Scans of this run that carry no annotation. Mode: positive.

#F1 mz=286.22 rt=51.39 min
231.1375	100
217.1219	78
245.1531	30
267.2101	14
197.1322	6
268.2135	6
161.0594	6
175.0751	5
211.1476	5
183.1165	4
95.0858	4
147.0802	4
173.1322	3
121.1011	3
93.0702	3
215.1062	3
159.1165	3
175.1115	3
269.1893	2
205.1220	2
241.1581	2
225.1635	2

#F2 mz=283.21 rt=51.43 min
213.0905	100
265.1945	13
214.0939	13
227.1061	9
223.1476	8
239.1788	8
209.1320	7
95.0858	6
265.1583	4
215.1064	4
227.1425	4
171.1164	4
195.1165	4
83.0860	3
237.1632	3
241.1584	3
199.1111	3
183.1165	3
269.0803	3
185.1323	3
225.1634	3
109.1013	3

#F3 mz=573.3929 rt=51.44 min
231.1373	100
287.1996	99
217.1217	63
245.1529	28
288.2030	12
232.1407	10
269.1892	9
218.1251	6
175.0750	4
161.0593	3
246.1562	2
313.2730	2

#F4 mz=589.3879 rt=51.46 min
217.1219	100
231.1375	81
270.1971	78
287.1998	70
286.1920	24
245.1531	21
271.2005	13
288.2030	11
269.1895	11
218.1251	10
232.1409	9
306.0854	9
285.1842	7
255.1738	5
81.0703	4
109.1013	4
95.0859	4
161.0593	4
229.1218	4
175.0749	4
83.0860	3
303.1947	3

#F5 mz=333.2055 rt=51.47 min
301.1791	100
268.1815	35
302.1826	18
253.1582	17
241.1581	8
209.0440	7
231.1375	7
269.1852	6
215.1063	5
315.1947	4
287.2000	4
283.1689	4
217.1219	4
81.0704	4
259.1688	3
95.0858	3
254.1617	3
135.1167	3
279.2316	2
109.1012	2
269.1532	2

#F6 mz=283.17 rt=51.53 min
213.0905	100
283.1685	29
214.0938	12
227.1060	8
265.1944	8
239.1789	6
209.1321	5
255.2101	5
265.1578	5
223.1477	4
95.0858	4
227.1424	4
183.1164	3
195.1164	3
81.0703	3
109.1012	3
83.0859	3
171.1162	3
215.1061	3
241.1580	2
255.1738	2
199.1477	2

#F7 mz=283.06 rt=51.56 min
283.0592	100
213.0903	95
265.1943	11
227.1060	9
214.0937	9
209.1319	8
255.2098	7
223.1475	7
95.0858	7
183.1164	6
239.1787	6
265.1580	6
195.1164	5
185.1321	4
83.0859	4
159.1165	4
241.1579	4
215.1060	4
227.1423	4
109.1012	3
171.1162	3
81.0703	3

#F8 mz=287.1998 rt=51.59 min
231.1373	100
217.1217	78
287.1996	76
245.1529	31
232.1406	15
218.1251	10
175.0749	5
161.0592	5
246.1562	5

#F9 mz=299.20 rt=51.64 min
299.1996	100
95.0858	26
81.0703	25
281.1891	24
284.0670	24
69.0704	21
109.1013	21
83.0859	17
271.1684	15
253.1579	15
97.1014	14
107.0856	14
197.1320	14
253.1943	13
183.1166	12
271.2046	11
185.0957	11
239.1425	11
281.1526	11
239.1786	11
121.1012	10
93.0701	10

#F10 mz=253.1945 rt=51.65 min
183.1164	100
253.1944	24
184.1197	11
197.1320	10
155.0852	3
169.1008	3
141.0695	3
211.1478	2

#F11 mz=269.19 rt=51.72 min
269.1893	100
199.1113	36
213.1269	15
227.1426	9
157.0644	8
228.2316	7
171.0800	5
200.1145	4
215.1426	3
241.1581	3
185.0956	3
95.0857	2
251.1788	2
255.1737	2
241.0852	2
83.0860	2
81.0703	2
213.1634	2
109.1013	2
214.1308	2
228.1481	2
107.0857	1

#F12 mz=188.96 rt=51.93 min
106.9047	100
147.9308	92
149.0230	13
188.9574	4
165.9414	2

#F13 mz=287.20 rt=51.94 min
231.1372	100
287.1996	76
217.1217	70
245.1528	30
232.1406	12
218.1250	9
161.0593	7
175.0748	6
269.0437	5
246.1562	5
109.1012	4
95.0857	4
69.0704	4
81.0703	3
230.1251	3
269.1894	3
217.1941	3
111.1168	2
121.1010	2
205.1219	2
133.1008	2
149.0594	2

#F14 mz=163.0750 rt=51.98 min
105.0336	100
163.0748	42
89.0600	11
57.0706	6
106.0369	5
55.0549	3
83.0859	2
100.0245	2

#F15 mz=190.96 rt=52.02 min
108.9042	100
149.9303	91
149.0229	24
190.9567	5
59.0498	3
167.9409	3
106.9046	2
150.0262	2

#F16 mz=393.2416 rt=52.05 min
225.1632	100
149.0230	98
105.0700	78
185.1320	72
171.1163	71
133.0645	69
95.0857	69
81.0703	68
223.1478	64
159.1164	59
157.1008	58
209.1319	54
183.1165	54
155.0101	52
119.0856	51
169.1007	49
249.1630	48
93.0701	48
195.1163	48
91.0546	48
203.1425	47
69.0705	46

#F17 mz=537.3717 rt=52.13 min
269.1891	100
270.1925	13
199.1112	11
213.1268	3
227.1425	3

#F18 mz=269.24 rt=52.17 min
199.1113	100
213.1269	32
227.1425	21
157.0645	21
200.1146	14
171.0800	13
215.1428	9
241.1581	6
185.0957	6
214.1321	4
145.0644	4
83.0860	3
228.1483	3
189.1270	3
158.0677	2
254.1654	2

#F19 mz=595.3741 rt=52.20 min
291.1711	100
309.1816	76
292.1747	14
269.1892	14
310.1849	9
270.1929	4
81.0703	3
95.0858	3
199.1114	3
283.0591	2

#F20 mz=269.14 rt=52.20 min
199.1113	100
213.1268	31
157.0644	24
227.1425	21
171.0800	12
200.1145	9
215.1427	7
185.0957	6
241.1580	5
145.0645	4
83.0859	4
189.1269	3
228.1476	3
214.1318	3
254.1655	2

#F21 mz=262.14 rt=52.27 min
262.1431	100
161.0957	12
221.1167	1
162.0989	1
95.0858	1
81.0703	1
206.0809	1
109.1012	1
221.1897	1
107.0855	1
175.1111	1

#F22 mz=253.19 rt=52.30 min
183.1165	100
197.1320	11
184.1197	10
155.0851	3
169.1008	3
141.0695	3
211.1478	2

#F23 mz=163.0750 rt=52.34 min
105.0336	100
163.0749	46
89.0600	10
106.0370	6
57.0706	5
55.0549	3

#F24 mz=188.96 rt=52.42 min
106.9046	100
147.9307	90
149.0230	20
188.9571	5
165.9412	2

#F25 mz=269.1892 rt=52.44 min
269.1893	100
199.1113	37
213.1269	11
227.1425	8
157.0645	8
200.1146	5
171.0800	5
215.1427	3
241.1581	2
185.0957	2
145.0645	2
214.1315	1
83.0859	1
228.1500	1
189.1272	1
55.0550	1
254.1655	1

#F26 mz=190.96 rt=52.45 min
108.9043	100
149.9304	91
149.0230	42
150.0263	5
190.9568	5
167.9408	2
106.9047	2

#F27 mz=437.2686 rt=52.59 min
299.1998	100
233.1894	48
205.0855	48
300.2031	40
281.1894	6
234.1927	6
359.2204	5
206.0889	5
81.0703	4
121.1011	4
155.0101	4
301.2065	4
109.1014	4
95.0858	3
282.1929	3
135.0801	3
360.2242	2
93.0702	2
161.0959	2
119.0855	2
98.9844	2
69.0705	2

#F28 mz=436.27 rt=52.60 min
299.1997	100
300.2030	19
233.1893	18
205.0854	18
281.1892	7
359.2206	5
155.0100	4
81.0703	3
95.0857	3
121.1011	3
109.1012	3
98.9844	2
135.0802	2

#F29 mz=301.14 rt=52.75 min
283.0592	100
269.0436	29
284.0625	16
283.1685	7
255.2102	5
283.2046	5
270.0473	4
261.1694	4
95.0848	4
279.1799	4
109.1002	4
213.1269	3
81.0694	3
253.1280	3
301.1404	3
233.1381	2
251.1484	2
123.1156	2
205.1217	2
225.1629	2
121.0999	2
265.1943	2

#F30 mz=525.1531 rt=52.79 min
270.0877	100
256.0722	18
271.0911	12
257.0754	2

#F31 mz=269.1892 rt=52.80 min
269.1893	100
199.1113	41
213.1269	15
157.0645	9
227.1425	8
171.0801	6
200.1146	5
241.0854	3
241.1581	3
215.1430	3
185.0956	2
145.0645	2
189.1272	2
83.0860	2
228.1496	2
198.1355	1
214.1324	1
228.2319	1
212.1509	1
55.0550	1
109.1014	1
187.1111	1

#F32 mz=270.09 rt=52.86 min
199.1113	100
270.0879	94
213.1269	33
157.0645	21
200.1147	20
227.1425	18
171.0799	11
215.1427	8
214.1296	7
241.1578	6
83.0859	6
228.1453	5
228.2313	5
145.0646	5
185.0957	5
241.0856	5
109.1012	4
95.0859	4
189.1268	3
158.0678	3
81.0704	3
55.0550	3

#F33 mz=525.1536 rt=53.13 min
270.0879	100
256.0724	18
271.0913	12
257.0757	2

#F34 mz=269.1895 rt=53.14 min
269.1893	100
199.1113	40
213.1269	13
227.1425	9
157.0645	8
171.0801	5
228.2318	5
200.1146	4
215.1428	3
241.1581	2
185.0958	2
241.0853	2
83.0859	2
189.1270	2
214.1319	1
228.1492	1
145.0644	1
254.1663	1
109.1013	1
81.0704	1
69.0705	1
95.0858	1

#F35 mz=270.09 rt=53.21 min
228.2316	100
270.0878	84
199.1112	76
213.1268	24
229.2351	21
157.0645	18
227.1424	15
200.1147	15
171.0800	10
95.0858	7
215.1428	6
199.1477	6
81.0704	5
241.1582	5
214.1306	5
213.1627	5
107.0857	5
109.1013	5
185.0957	5
145.0645	4
123.1167	4
228.1467	4

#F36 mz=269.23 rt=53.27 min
228.2315	100
199.1112	14
229.2350	11
213.1268	4
157.0644	3
88.0760	3
227.1425	3

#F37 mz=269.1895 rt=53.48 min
269.1891	100
228.2315	97
199.1112	40
213.1267	13
229.2350	11
227.1424	9
157.0644	7
171.0800	4
200.1144	4
215.1427	3
88.0760	3
185.0957	2
241.1585	2
95.0857	2
241.0853	2

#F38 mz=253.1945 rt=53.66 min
183.1163	100
253.1943	25
184.1197	10
197.1320	8
57.0706	5
95.0857	4
109.1012	4
81.0703	3
83.0859	2

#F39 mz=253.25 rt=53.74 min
183.1164	100
184.1197	11
197.1320	8
81.0703	5
57.0706	4
95.0859	3
109.1012	3
71.0861	3
67.0548	2

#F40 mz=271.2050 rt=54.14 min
215.1427	100
271.2052	49
229.1583	30
201.1271	25
216.1460	13
145.0646	5
230.1617	4
159.0802	4
202.1303	3

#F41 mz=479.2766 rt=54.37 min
479.2760	100
371.2180	89
353.2069	29
372.2214	16
325.2131	15
437.3025	6
393.2968	6
223.0630	5
299.0608	5
229.0827	4
354.2109	2
81.0703	2
394.3015	2
148.8678	2

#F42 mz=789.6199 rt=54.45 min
419.3126	100
393.2967	21
184.0729	17
420.3161	17
394.3002	4

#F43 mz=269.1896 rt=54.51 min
269.1894	100
199.1114	38
228.2318	22
213.1270	12
227.1426	9
253.1581	9
157.0645	8
171.0802	5
200.1148	4
254.1614	4
241.1586	3
229.2353	3
215.1425	3
95.0858	2
185.0959	2
83.0860	2
241.0858	2
107.0856	2
81.0704	2
145.0644	2
55.0549	1
214.1302	1

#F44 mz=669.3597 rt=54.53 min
669.3586	100
299.1093	34
209.0439	12
81.0701	10
148.8680	10
471.8546	8
664.8041	8
393.2948	8
291.7874	8
292.0951	8
64.0470	8
72.9463	7
137.1317	7
462.2289	7
409.7364	7
102.9512	7
64.0489	7
316.1167	7
80.0024	7
113.9766	6
80.0049	6
84.8754	6

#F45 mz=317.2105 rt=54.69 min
270.1970	100
217.1217	52
255.1736	29
271.2003	18
228.1504	7
218.1248	7
286.1919	5
256.1768	4
202.1351	4
173.1321	3
241.1582	3
230.1296	3
285.0385	3
242.1659	2
119.0854	2
201.1272	2

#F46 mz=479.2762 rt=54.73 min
479.2761	100
371.2179	68
353.2072	18
372.2210	13
325.2124	9
229.0827	3
354.2105	3
326.2150	2

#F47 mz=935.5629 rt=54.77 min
479.2763	100
371.2178	27
480.2798	19
353.2076	5
372.2213	3
325.2129	2

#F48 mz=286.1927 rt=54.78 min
217.1218	100
215.1061	15
286.1894	13
218.1250	11
231.1377	8
269.2245	6
269.0434	6
243.1374	5
230.1292	5
229.1220	4
109.1013	4
95.0858	4
271.1691	4
215.1425	4
245.1531	3
216.1102	3
161.0595	3
227.1998	3
225.1268	3
199.1119	3

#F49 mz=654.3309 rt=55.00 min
581.2408	100
525.1787	93
393.0855	38
582.2444	30
337.0221	26
193.0488	21
526.1831	20
81.0703	15
469.1168	12
95.0859	11
194.0525	6
209.0438	5
455.9088	5
239.0467	5
272.9620	4
637.3010	4
161.1319	4
504.9953	4
475.0711	3
184.0730	3
148.8650	3
147.1166	3

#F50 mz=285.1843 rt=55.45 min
285.1840	100
257.1891	89
243.1736	32
267.1735	22
215.1061	21
258.1926	16
229.1579	15
229.1215	11
187.1114	11
243.1377	8
227.1425	6
213.1630	6
241.1577	5
157.0644	5
244.1771	5
225.1270	5
215.1423	4
173.0955	4
95.0857	4
213.1266	3
268.1768	3
107.0856	3

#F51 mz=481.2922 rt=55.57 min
481.2915	100
355.2227	43
356.2261	8
69.0703	2
83.0860	2
89.0600	1

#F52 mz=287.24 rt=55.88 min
287.2363	100
163.1114	21
269.2257	6
137.0959	6
231.1739	6
109.1013	5
123.1168	4
217.1218	4
231.1376	4
199.1479	4
213.1635	3
135.1166	3
107.0857	3
187.1477	2
243.2100	2
145.1009	2
125.0960	2
245.1533	2
216.1099	2
93.0702	2
95.0859	2
268.1770	2

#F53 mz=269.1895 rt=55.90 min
269.1892	100
199.1113	38
213.1269	13
227.1425	8
157.0645	8
171.0800	5
253.1579	4
200.1145	4
215.1428	3
185.0957	2
241.1581	2
254.1613	2
145.0645	2
228.1485	1
109.1012	1
214.1339	1
83.0860	1
228.2316	1
213.1631	1
95.0858	1
199.1469	1
189.1269	1

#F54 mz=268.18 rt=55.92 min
199.1112	100
213.1268	33
253.1579	27
227.1424	23
157.0644	21
171.0799	13
268.1811	12
215.1424	8
241.1580	6
185.0956	6
254.1617	5
83.0859	5
109.1012	4
199.1475	4
213.1629	4
228.1502	4
228.2317	4
95.0858	4
226.1345	4
214.1346	4
145.0644	4
107.0856	3

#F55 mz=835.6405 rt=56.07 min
184.0729	100
437.3021	88
421.3293	25
438.3024	18
81.0703	6
86.0969	6
104.1072	5
291.7840	5
339.2887	5
95.0858	5
83.0859	4
105.0703	4
148.8696	4
109.1012	4
69.0704	4
284.1033	4
260.1045	4
658.0805	4
299.2755	4
422.3305	4
810.5029	4
79.8789	3

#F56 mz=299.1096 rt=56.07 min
257.2663	100
256.2630	14
258.2696	12
299.1094	4
81.0703	3
95.0858	2

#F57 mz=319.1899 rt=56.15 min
268.1815	100
253.1581	41
269.1848	19
215.1062	14
254.1613	6
284.1764	6
116.0706	4
269.1535	3
267.1735	3
239.1424	3
216.1094	2
226.1347	2
121.1011	2

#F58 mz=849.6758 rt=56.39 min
451.3386	100
421.3281	44
184.0728	32
452.3419	15
422.3306	6
81.0703	2

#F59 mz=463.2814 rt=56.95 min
463.2800	100
355.2226	37
356.2259	7
69.0709	1
100.9698	1
95.0863	1
81.0707	1

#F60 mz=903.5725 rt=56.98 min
463.2809	100
464.2847	18
355.2227	13

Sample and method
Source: Aspergillus wentii
Instrument: Q Exactive
Dataset: FAC-MS A terreus
Keywords: FAC-MS
